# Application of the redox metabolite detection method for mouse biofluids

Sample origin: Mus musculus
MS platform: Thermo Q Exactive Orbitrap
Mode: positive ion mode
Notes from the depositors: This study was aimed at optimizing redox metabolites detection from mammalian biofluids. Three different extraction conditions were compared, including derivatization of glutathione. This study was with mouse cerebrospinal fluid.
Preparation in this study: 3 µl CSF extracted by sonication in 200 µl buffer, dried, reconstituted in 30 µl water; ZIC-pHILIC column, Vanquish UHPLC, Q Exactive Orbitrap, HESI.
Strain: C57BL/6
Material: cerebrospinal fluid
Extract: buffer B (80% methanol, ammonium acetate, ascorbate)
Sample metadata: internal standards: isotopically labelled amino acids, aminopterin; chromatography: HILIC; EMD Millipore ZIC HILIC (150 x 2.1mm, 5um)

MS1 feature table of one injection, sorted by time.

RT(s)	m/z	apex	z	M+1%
1082	121.101	2.2e4	-	-
1082	214.939	1.6e4	-	-
1082	155.070	1.3e4	-	-
1082	139.126	1.2e4	-	-
1082	294.206	1.1e4	-	-
1082	544.456	1.1e4	-	-
1083	256.983	4.5e4	-	-
1083	198.112	2.9e4	-	-
1083	350.326	2.0e4	-	-
1083	125.060	1.5e4	-	-
1083	166.086	1.5e4	-	-
1083	207.174	1.4e4	-	-
1083	169.170	1.3e4	-	-
1083	225.148	1.2e4	-	-
1083	159.100	1.1e4	-	-
1085	137.071	1.3e4	-	-
1086	298.959	1.5e4	-	-
1086	146.165	1.4e4	-	-
1086	279.180	1.2e4	-	-
1088	196.967	4.8e4	-	-
1088	87.092	2.2e4	-	-
1088	182.024	2.1e4	-	-
1088	234.134	1.9e4	-	-
1088	201.112	1.5e4	-	-
1088	760.218	1.3e4	-	-
1088	275.942	1.2e4	-	-
1089	126.055	3.8e4	-	-
1089	148.060	2.6e4	-	-
1089	120.089	2.4e4	-	-
1089	227.200	2.0e4	-	-
1089	194.154	2.0e4	-	-
1089	164.107	1.7e4	-	-
1089	482.404	1.6e4	-	-
1089	221.074	1.6e4	-	-
1091	550.217	2.0e4	-	-
1091	244.932	1.6e4	-	-
1091	141.102	1.4e4	-	-
1091	157.028	1.1e4	-	-
1092	98.984	3.9e4	-	-
1092	211.200	2.7e4	-	-
1092	137.132	1.8e4	-	-
1092	380.241	1.6e4	-	-
1092	353.120	1.6e4	-	-
1092	352.909	1.4e4	-	-
1094	214.091	4.5e4	-	-
1094	291.252	1.7e4	-	-
1094	220.133	1.6e4	-	-
1094	129.066	1.5e4	-	-
1094	415.916	1.2e4	-	-
1094	222.148	1.2e4	-	-
1096	141.066	1.9e4	-	-
1096	150.128	1.7e4	-	-
1096	440.874	1.6e4	-	-
1096	112.076	1.6e4	-	-
1096	251.164	1.3e4	-	-
1096	107.085	1.3e4	-	-
1096	154.123	1.2e4	-	-
1097	256.933	1.9e4	-	-
1097	167.143	1.9e4	-	-
1097	143.118	1.7e4	-	-
1097	117.102	1.6e4	-	-
1097	832.238	1.5e4	-	-
1099	140.118	2.6e4	-	-
1099	164.128	1.6e4	-	-
1099	159.157	1.1e4	-	-
1100	106.086	2.5e4	-	-
1100	124.112	2.5e4	-	-
1100	440.837	1.6e4	-	-
1100	137.071	1.6e4	-	-
1102	143.081	1.7e4	-	-
1102	460.822	1.5e4	-	-
1103	112.095	1.7e4	-	-
1103	160.181	1.5e4	-	-
1103	234.148	1.5e4	-	-
1103	125.060	1.3e4	-	-
1105	145.122	1.9e4	-	-
1105	144.043	1.9e4	-	-
1105	538.839	1.7e4	-	-
1105	274.959	1.5e4	-	-
1105	121.065	1.4e4	-	-
1105	335.944	1.3e4	-	-
1105	224.083	1.3e4	-	-
1106	400.882	2.8e4	-	-
1106	298.959	2.1e4	-	-
1106	476.197	1.8e4	-	-
1106	360.863	1.7e4	-	-
1106	251.164	1.6e4	-	-
1106	172.141	1.5e4	-	-
1106	150.091	1.5e4	-	-
1106	133.065	1.2e4	-	-
1108	132.102	2.7e4	-	-
1108	144.102	1.9e4	-	-
1108	174.112	1.6e4	-	-
1108	155.154	1.6e4	-	-
1108	392.287	1.5e4	-	-
1108	448.290	1.5e4	-	-
1108	526.431	1.4e4	-	-
1108	453.875	1.3e4	-	-
1108	466.827	1.2e4	-	-
1108	222.946	1.2e4	-	-
